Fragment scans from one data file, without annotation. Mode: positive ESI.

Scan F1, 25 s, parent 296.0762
> x:79.0217; rel:42
> x:218.0622; rel:100
> x:291.0393; rel:55

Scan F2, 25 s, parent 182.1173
> x:182.1173; rel:100

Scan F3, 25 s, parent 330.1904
> x:329.1860; rel:16
> x:330.1906; rel:100

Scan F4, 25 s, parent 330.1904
> x:85.0285; rel:8
> x:168.1382; rel:78
> x:330.1906; rel:100

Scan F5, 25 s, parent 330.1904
> x:79.0215; rel:6
> x:168.1381; rel:76
> x:330.1904; rel:100

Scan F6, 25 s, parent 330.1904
> x:85.0287; rel:5
> x:92.0273; rel:10
> x:168.1381; rel:73
> x:330.1906; rel:100

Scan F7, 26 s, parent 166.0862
> x:166.0862; rel:100

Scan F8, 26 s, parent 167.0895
> x:166.0862; rel:100
> x:167.0895; rel:10

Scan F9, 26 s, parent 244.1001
> x:166.0862; rel:100
> x:167.0895; rel:10
> x:208.5307; rel:4
> x:244.1001; rel:60

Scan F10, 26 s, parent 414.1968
> x:257.0691; rel:50
> x:414.1968; rel:100

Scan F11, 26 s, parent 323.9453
> x:176.0086; rel:100
> x:177.0063; rel:19
> x:179.0170; rel:48
> x:183.9948; rel:24
> x:228.9650; rel:12
> x:240.9874; rel:34
> x:256.9597; rel:62
> x:273.9625; rel:35
> x:301.9574; rel:57
> x:319.0014; rel:31

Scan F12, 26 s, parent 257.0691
> x:257.0691; rel:100

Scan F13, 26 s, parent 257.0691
> x:61.0114; rel:6
> x:79.0217; rel:5
> x:90.9479; rel:4
> x:134.9561; rel:64
> x:150.9511; rel:67
> x:152.9667; rel:47
> x:168.9616; rel:27
> x:178.9459; rel:54
> x:196.9565; rel:100
> x:219.9728; rel:4

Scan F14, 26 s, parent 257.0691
> x:61.0113; rel:6
> x:72.9376; rel:4
> x:79.0217; rel:8
> x:90.9479; rel:4
> x:134.9561; rel:70
> x:150.9511; rel:76
> x:152.9667; rel:55
> x:168.9615; rel:30
> x:178.9459; rel:55
> x:196.9565; rel:100

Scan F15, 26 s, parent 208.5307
> x:166.0862; rel:100
> x:167.0895; rel:10
> x:208.5307; rel:4

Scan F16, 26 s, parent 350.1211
> x:230.0792; rel:11
> x:350.1209; rel:100

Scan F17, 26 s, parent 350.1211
> x:79.0216; rel:12
> x:350.1205; rel:100

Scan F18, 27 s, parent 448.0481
> x:256.0525; rel:100
> x:257.0515; rel:12
> x:339.1050; rel:58
> x:340.1084; rel:7
> x:355.0789; rel:15
> x:417.1188; rel:11
> x:446.0529; rel:5
> x:448.0481; rel:50

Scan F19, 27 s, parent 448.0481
> x:137.0598; rel:44
> x:150.9511; rel:35
> x:185.9637; rel:23
> x:191.9536; rel:100
> x:209.9646; rel:45
> x:225.9922; rel:43
> x:263.0004; rel:22
> x:293.9846; rel:53
> x:311.9960; rel:55
> x:352.0240; rel:26

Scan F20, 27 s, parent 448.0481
> x:137.0598; rel:45
> x:185.9644; rel:45
> x:191.9539; rel:100
> x:209.9644; rel:44
> x:225.9925; rel:41
> x:293.9856; rel:65
> x:311.9954; rel:82

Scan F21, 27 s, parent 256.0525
> x:237.5590; rel:12
> x:239.5594; rel:4
> x:256.0525; rel:100

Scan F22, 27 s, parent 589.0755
> x:229.0016; rel:31
> x:355.0341; rel:37
> x:373.0427; rel:49
> x:433.0461; rel:100

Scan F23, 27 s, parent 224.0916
> x:224.0916; rel:100

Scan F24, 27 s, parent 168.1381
> x:168.1381; rel:100

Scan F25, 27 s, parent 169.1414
> x:168.1381; rel:100
> x:169.1414; rel:12

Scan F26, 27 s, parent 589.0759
> x:294.9929; rel:24
> x:295.0414; rel:44
> x:296.9876; rel:17
> x:517.0782; rel:19
> x:526.0261; rel:72
> x:527.0320; rel:53
> x:528.0334; rel:12
> x:589.0760; rel:100

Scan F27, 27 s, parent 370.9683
> x:166.0857; rel:24
> x:176.0081; rel:100
> x:179.0164; rel:52
> x:183.9942; rel:25
> x:240.9866; rel:33
> x:256.9589; rel:61
> x:273.9615; rel:35
> x:301.9564; rel:60
> x:319.0004; rel:28
> x:328.1378; rel:60

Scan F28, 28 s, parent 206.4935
> x:62.9906; rel:23
> x:78.0138; rel:100
> x:79.0217; rel:36
> x:144.9879; rel:50
> x:150.9510; rel:13
> x:152.9667; rel:10
> x:155.9913; rel:37
> x:178.0498; rel:94
> x:178.9456; rel:22
> x:196.9564; rel:39

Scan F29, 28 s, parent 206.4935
> x:62.9906; rel:28
> x:70.0658; rel:54
> x:78.0139; rel:100
> x:79.0216; rel:51
> x:144.9879; rel:52
> x:150.9512; rel:15
> x:155.9910; rel:38
> x:168.9618; rel:12
> x:178.9457; rel:29
> x:196.9566; rel:45

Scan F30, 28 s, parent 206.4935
> x:61.0113; rel:12
> x:62.9906; rel:26
> x:78.0139; rel:100
> x:79.0216; rel:39
> x:144.9880; rel:41
> x:146.9857; rel:10
> x:150.9508; rel:9
> x:155.9914; rel:31
> x:178.9455; rel:22
> x:196.9567; rel:48

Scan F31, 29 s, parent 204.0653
> x:204.0653; rel:100

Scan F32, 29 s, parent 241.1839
> x:240.1803; rel:100
> x:241.1839; rel:14

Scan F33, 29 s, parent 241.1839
> x:56.9656; rel:2
> x:84.9601; rel:91
> x:102.9703; rel:14
> x:120.9807; rel:3
> x:162.9734; rel:23
> x:180.9841; rel:100
> x:198.9945; rel:20
> x:204.0001; rel:3

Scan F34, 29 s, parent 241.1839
> x:56.9655; rel:2
> x:84.9601; rel:95
> x:102.9703; rel:15
> x:120.9809; rel:4
> x:162.9735; rel:25
> x:180.9840; rel:100
> x:198.9947; rel:22
> x:204.0002; rel:3

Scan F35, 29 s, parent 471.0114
> x:194.1175; rel:4
> x:195.1226; rel:20
> x:217.1046; rel:91
> x:218.1080; rel:9
> x:240.1803; rel:100
> x:241.1839; rel:12
> x:299.0196; rel:5
> x:471.0114; rel:11

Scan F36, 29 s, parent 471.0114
> x:305.0002; rel:100
> x:392.9980; rel:61
> x:411.0074; rel:55

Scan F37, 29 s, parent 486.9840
> x:194.1175; rel:4
> x:195.1226; rel:20
> x:217.1046; rel:91
> x:218.1080; rel:9
> x:240.1803; rel:100
> x:241.1839; rel:12
> x:299.0196; rel:5
> x:471.0114; rel:11
> x:486.9840; rel:14

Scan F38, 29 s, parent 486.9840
> x:302.9627; rel:38
> x:380.9744; rel:38
> x:408.9706; rel:100

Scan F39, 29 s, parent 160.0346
> x:63.9984; rel:4
> x:65.9942; rel:4
> x:79.0218; rel:77
> x:80.0210; rel:21
> x:80.0251; rel:68
> x:81.0175; rel:100
> x:82.0208; rel:68
> x:116.0053; rel:6
> x:118.0016; rel:7

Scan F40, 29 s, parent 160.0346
> x:63.9984; rel:4
> x:65.9942; rel:4
> x:79.0218; rel:75
> x:80.0210; rel:24
> x:80.0251; rel:64
> x:81.0175; rel:100
> x:82.0208; rel:67
> x:116.0053; rel:12
> x:117.0028; rel:3
> x:118.0016; rel:8

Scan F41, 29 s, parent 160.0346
> x:63.9985; rel:4
> x:65.9942; rel:4
> x:79.0217; rel:78
> x:80.0210; rel:24
> x:80.0251; rel:69
> x:81.0175; rel:100
> x:82.0208; rel:69
> x:116.0052; rel:7
> x:118.0016; rel:6

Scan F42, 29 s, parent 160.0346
> x:63.9984; rel:4
> x:65.9942; rel:4
> x:79.0218; rel:79
> x:80.0210; rel:22
> x:80.0251; rel:68
> x:81.0175; rel:100
> x:82.0208; rel:71
> x:116.0053; rel:8
> x:118.0015; rel:7

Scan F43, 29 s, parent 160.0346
> x:63.9984; rel:4
> x:65.9942; rel:4
> x:79.0217; rel:79
> x:80.0209; rel:23
> x:80.0250; rel:69
> x:81.0174; rel:100
> x:82.0207; rel:67
> x:116.0051; rel:7
> x:118.0015; rel:7

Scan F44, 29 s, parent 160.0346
> x:63.9984; rel:3
> x:65.9942; rel:4
> x:79.0217; rel:77
> x:80.0210; rel:23
> x:80.0250; rel:69
> x:81.0174; rel:100
> x:82.0207; rel:67
> x:116.0051; rel:6
> x:118.0015; rel:6

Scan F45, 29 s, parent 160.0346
> x:63.9984; rel:4
> x:65.9942; rel:4
> x:79.0217; rel:79
> x:80.0210; rel:23
> x:80.0251; rel:70
> x:81.0175; rel:100
> x:82.0208; rel:67
> x:116.0052; rel:10
> x:117.0029; rel:2
> x:118.0015; rel:7

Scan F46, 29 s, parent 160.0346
> x:63.9984; rel:4
> x:65.9942; rel:4
> x:79.0217; rel:77
> x:80.0210; rel:24
> x:80.0251; rel:67
> x:81.0175; rel:100
> x:82.0208; rel:65
> x:116.0052; rel:8
> x:117.0030; rel:2
> x:118.0016; rel:8

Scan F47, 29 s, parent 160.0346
> x:63.9985; rel:4
> x:65.9942; rel:4
> x:79.0217; rel:80
> x:80.0210; rel:26
> x:80.0251; rel:69
> x:81.0175; rel:100
> x:82.0208; rel:70
> x:116.0052; rel:13
> x:117.0030; rel:3
> x:118.0015; rel:9

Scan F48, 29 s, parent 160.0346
> x:63.9984; rel:3
> x:65.9942; rel:4
> x:79.0217; rel:82
> x:80.0210; rel:22
> x:80.0251; rel:67
> x:81.0175; rel:100
> x:82.0208; rel:70
> x:116.0052; rel:12
> x:117.0027; rel:3
> x:118.0016; rel:8

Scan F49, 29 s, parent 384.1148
> x:203.1390; rel:57
> x:384.1148; rel:100

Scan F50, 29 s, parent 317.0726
> x:200.0515; rel:30
> x:239.0586; rel:100
> x:313.0774; rel:7
> x:317.0727; rel:68

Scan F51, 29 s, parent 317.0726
> x:69.0341; rel:3
> x:79.0217; rel:6
> x:137.0363; rel:3
> x:137.0597; rel:25
> x:200.0517; rel:100
> x:219.0182; rel:4
> x:237.0282; rel:4
> x:239.0586; rel:29
> x:255.0542; rel:5
> x:273.0625; rel:3

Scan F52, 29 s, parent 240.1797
> x:62.0190; rel:6
> x:84.9598; rel:79
> x:89.0598; rel:5
> x:92.0270; rel:6
> x:102.9702; rel:12
> x:133.0855; rel:4
> x:162.9731; rel:28
> x:180.9837; rel:100
> x:195.1221; rel:12
> x:198.9939; rel:19

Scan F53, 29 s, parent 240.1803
> x:194.1175; rel:4
> x:195.1226; rel:20
> x:217.1046; rel:91
> x:218.1080; rel:9
> x:240.1803; rel:100

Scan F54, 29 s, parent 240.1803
> x:61.0114; rel:6
> x:79.0216; rel:5
> x:84.9601; rel:90
> x:89.0600; rel:5
> x:102.9702; rel:10
> x:162.9736; rel:25
> x:180.9841; rel:100
> x:195.1226; rel:8
> x:198.9949; rel:17
> x:204.0000; rel:5

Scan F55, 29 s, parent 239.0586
> x:200.0515; rel:30
> x:239.0586; rel:100

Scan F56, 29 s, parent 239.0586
> x:79.0218; rel:52
> x:137.0598; rel:40
> x:150.9511; rel:18
> x:200.0518; rel:100

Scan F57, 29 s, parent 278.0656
> x:239.0586; rel:42
> x:239.5601; rel:7
> x:278.0656; rel:100

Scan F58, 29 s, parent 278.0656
> x:79.0218; rel:6
> x:137.0363; rel:4
> x:137.0597; rel:18
> x:170.0413; rel:3
> x:191.0469; rel:4
> x:200.0517; rel:100
> x:219.0175; rel:4
> x:237.0275; rel:3
> x:239.0599; rel:3
> x:255.0535; rel:3

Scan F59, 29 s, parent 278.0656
> x:79.0218; rel:8
> x:98.9755; rel:3
> x:137.0599; rel:20
> x:200.0517; rel:100
> x:219.0184; rel:4
> x:237.0271; rel:3
> x:239.0577; rel:4
> x:255.0545; rel:4
> x:273.0651; rel:3

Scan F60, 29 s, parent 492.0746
> x:200.0515; rel:5
> x:239.0586; rel:17
> x:317.0727; rel:11
> x:378.1758; rel:100
> x:379.1791; rel:18
> x:383.1310; rel:22
> x:384.1350; rel:3
> x:399.1051; rel:6
> x:406.2070; rel:7
> x:492.0746; rel:18

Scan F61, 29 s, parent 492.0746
> x:137.0598; rel:34
> x:191.9535; rel:95
> x:208.9894; rel:100
> x:209.9643; rel:34
> x:225.9922; rel:23
> x:247.9961; rel:61
> x:276.9996; rel:51
> x:293.9863; rel:23
> x:311.9957; rel:58
> x:414.0610; rel:67

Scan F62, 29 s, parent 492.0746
> x:92.0288; rel:46
> x:191.9534; rel:75
> x:208.9891; rel:85
> x:209.9649; rel:46
> x:247.9977; rel:70
> x:277.0003; rel:48
> x:293.9846; rel:41
> x:311.9961; rel:59
> x:354.0384; rel:37
> x:414.0598; rel:100

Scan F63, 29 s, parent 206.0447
> x:178.0498; rel:3
> x:206.0447; rel:100

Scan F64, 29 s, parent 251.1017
> x:251.1017; rel:100

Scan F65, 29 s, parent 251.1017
> x:79.0216; rel:3
> x:119.0489; rel:7
> x:147.0437; rel:100
> x:234.0760; rel:3
> x:251.1020; rel:3

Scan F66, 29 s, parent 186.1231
> x:186.1231; rel:100

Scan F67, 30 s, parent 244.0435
> x:244.0435; rel:100

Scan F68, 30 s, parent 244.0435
> x:63.9984; rel:5
> x:79.0217; rel:100
> x:183.9691; rel:6

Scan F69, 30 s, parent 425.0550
> x:310.1493; rel:100
> x:364.1961; rel:57
> x:425.0550; rel:76

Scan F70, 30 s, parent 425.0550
> x:203.0012; rel:43
> x:234.9912; rel:32
> x:347.0416; rel:100

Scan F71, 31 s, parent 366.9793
> x:207.0203; rel:12
> x:255.0056; rel:6
> x:285.9579; rel:7
> x:327.9928; rel:5
> x:349.0078; rel:9
> x:355.0255; rel:43
> x:361.9771; rel:7
> x:363.9725; rel:100
> x:364.9803; rel:95
> x:366.9793; rel:17

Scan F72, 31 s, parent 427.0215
> x:229.0008; rel:70
> x:247.0123; rel:73
> x:289.0050; rel:100
> x:307.0149; rel:47
> x:349.0094; rel:57

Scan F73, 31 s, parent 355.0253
> x:92.0279; rel:3
> x:137.0235; rel:2
> x:233.0221; rel:19
> x:251.0324; rel:17
> x:277.0113; rel:13
> x:279.9977; rel:4
> x:295.0224; rel:100
> x:355.0256; rel:5

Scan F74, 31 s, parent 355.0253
> x:233.0221; rel:22
> x:251.0323; rel:15
> x:277.0113; rel:14
> x:295.0225; rel:100
> x:355.0257; rel:5

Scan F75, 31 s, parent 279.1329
> x:278.1381; rel:5
> x:279.1331; rel:100

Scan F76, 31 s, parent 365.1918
> x:304.1180; rel:31
> x:365.1918; rel:100

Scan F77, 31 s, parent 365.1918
> x:122.0601; rel:35
> x:281.1497; rel:100
> x:329.1703; rel:21

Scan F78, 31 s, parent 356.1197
> x:304.1180; rel:39
> x:356.1200; rel:100

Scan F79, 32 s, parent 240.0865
> x:240.0866; rel:100

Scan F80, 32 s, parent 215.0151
> x:176.0085; rel:100
> x:177.0062; rel:20
> x:178.0044; rel:4
> x:179.0168; rel:45
> x:181.0126; rel:5
> x:183.9946; rel:18
> x:184.9938; rel:6
> x:188.1084; rel:3
> x:191.9773; rel:7
> x:198.1486; rel:3

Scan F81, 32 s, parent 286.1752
> x:253.1288; rel:90
> x:286.1752; rel:100

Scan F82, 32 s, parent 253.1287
> x:253.1288; rel:100

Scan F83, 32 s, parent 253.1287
> x:70.0656; rel:31
> x:120.0804; rel:14
> x:122.0958; rel:26
> x:165.1017; rel:16
> x:166.0860; rel:29
> x:181.1440; rel:12
> x:236.1028; rel:16
> x:253.1286; rel:100

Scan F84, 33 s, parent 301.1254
> x:301.1254; rel:100

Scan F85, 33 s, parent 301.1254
> x:61.0113; rel:24
> x:62.0191; rel:87
> x:71.9299; rel:9
> x:92.0263; rel:7
> x:151.9587; rel:8
> x:179.9537; rel:17
> x:222.9102; rel:12
> x:223.9436; rel:100
> x:241.9536; rel:22
> x:301.1254; rel:25

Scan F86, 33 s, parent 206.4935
> x:176.0087; rel:100
> x:177.0063; rel:19
> x:179.0170; rel:40
> x:181.0128; rel:4
> x:183.9948; rel:23
> x:184.9941; rel:8
> x:185.9926; rel:3
> x:191.9775; rel:13
> x:203.1390; rel:5
> x:204.0001; rel:5

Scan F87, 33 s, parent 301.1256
> x:61.0113; rel:25
> x:62.0192; rel:100
> x:71.9299; rel:9
> x:151.9594; rel:12
> x:161.9437; rel:10
> x:179.9537; rel:18
> x:222.9107; rel:11
> x:223.9436; rel:90
> x:241.9536; rel:22
> x:301.1258; rel:24

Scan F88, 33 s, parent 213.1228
> x:189.1228; rel:48
> x:213.1228; rel:100

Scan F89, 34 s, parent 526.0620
> x:256.0523; rel:76
> x:295.0594; rel:29
> x:334.1494; rel:100
> x:339.1050; rel:28
> x:364.0095; rel:36
> x:433.0243; rel:24
> x:448.0463; rel:12
> x:517.1547; rel:47
> x:518.1595; rel:13
> x:526.0620; rel:59

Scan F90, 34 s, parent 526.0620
> x:254.9779; rel:50
> x:285.9958; rel:47
> x:304.0045; rel:37
> x:370.0347; rel:100

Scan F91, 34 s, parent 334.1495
> x:256.0523; rel:76
> x:334.1494; rel:100

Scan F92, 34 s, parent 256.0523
> x:256.0523; rel:100

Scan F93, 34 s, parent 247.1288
> x:176.0087; rel:100
> x:177.0063; rel:20
> x:179.0170; rel:41
> x:183.9948; rel:24
> x:184.9941; rel:9
> x:191.9775; rel:11
> x:219.0100; rel:9
> x:221.0056; rel:7
> x:228.9650; rel:10
> x:240.9874; rel:33

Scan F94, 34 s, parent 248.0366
> x:248.0367; rel:100

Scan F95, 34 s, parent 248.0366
> x:79.0216; rel:100
> x:98.9754; rel:16
> x:116.9859; rel:12
> x:121.0282; rel:88
> x:176.9895; rel:28
> x:185.9639; rel:15
> x:187.0014; rel:15
> x:187.9601; rel:36
> x:188.0039; rel:16
> x:195.0001; rel:29

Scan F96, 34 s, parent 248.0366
> x:79.0217; rel:100
> x:121.0284; rel:49
> x:185.9644; rel:27
> x:187.0018; rel:27
> x:187.9600; rel:85
> x:188.0047; rel:40
> x:194.9988; rel:24

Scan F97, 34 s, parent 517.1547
> x:248.0367; rel:89
> x:256.0523; rel:100
> x:257.0510; rel:11
> x:283.0812; rel:33
> x:364.0095; rel:47
> x:433.0243; rel:31
> x:449.0557; rel:27
> x:510.0309; rel:35
> x:511.0364; rel:17
> x:517.1547; rel:62

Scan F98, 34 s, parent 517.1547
> x:247.0592; rel:100

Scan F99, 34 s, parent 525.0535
> x:431.0681; rel:41
> x:525.0535; rel:100

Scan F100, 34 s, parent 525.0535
> x:92.0253; rel:25
> x:234.9908; rel:30
> x:294.9932; rel:100
> x:369.0251; rel:49

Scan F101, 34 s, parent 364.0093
> x:248.0367; rel:89
> x:256.0523; rel:100
> x:257.0510; rel:11
> x:283.0812; rel:33
> x:364.0095; rel:47

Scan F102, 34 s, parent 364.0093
> x:167.0703; rel:40
> x:254.9766; rel:100
> x:285.9949; rel:82
> x:304.0058; rel:38

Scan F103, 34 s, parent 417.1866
> x:278.1385; rel:27
> x:417.1867; rel:100

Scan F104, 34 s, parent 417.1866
> x:148.1117; rel:100
> x:315.1336; rel:40

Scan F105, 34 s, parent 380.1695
> x:380.1695; rel:100

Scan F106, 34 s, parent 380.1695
> x:149.1017; rel:100
> x:169.0493; rel:3
> x:172.0757; rel:5
> x:201.1124; rel:3
> x:254.1542; rel:6
> x:297.1955; rel:7

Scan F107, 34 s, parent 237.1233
> x:237.1233; rel:100

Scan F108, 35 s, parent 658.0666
> x:225.1339; rel:44
> x:643.1016; rel:59
> x:644.1037; rel:18
> x:658.0667; rel:100

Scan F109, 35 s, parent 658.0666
> x:191.9525; rel:75
> x:293.9837; rel:76
> x:311.9965; rel:82
> x:369.9972; rel:100

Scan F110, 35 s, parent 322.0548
> x:321.0565; rel:21
> x:322.0548; rel:100

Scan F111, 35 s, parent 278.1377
> x:225.1339; rel:44
> x:278.1377; rel:100

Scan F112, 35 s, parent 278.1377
> x:79.0215; rel:30
> x:131.0484; rel:7
> x:191.0702; rel:7
> x:200.1067; rel:73
> x:260.1274; rel:100
> x:278.1381; rel:11

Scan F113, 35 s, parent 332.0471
> x:332.0471; rel:100

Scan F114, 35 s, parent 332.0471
> x:190.0385; rel:24
> x:272.0444; rel:100

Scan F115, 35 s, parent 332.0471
> x:272.0435; rel:100
> x:332.0475; rel:27

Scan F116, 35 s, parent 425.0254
> x:203.0060; rel:100
> x:347.0104; rel:53

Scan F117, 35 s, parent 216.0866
> x:216.0866; rel:100

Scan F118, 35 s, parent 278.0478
> x:231.0629; rel:53
> x:278.0478; rel:100
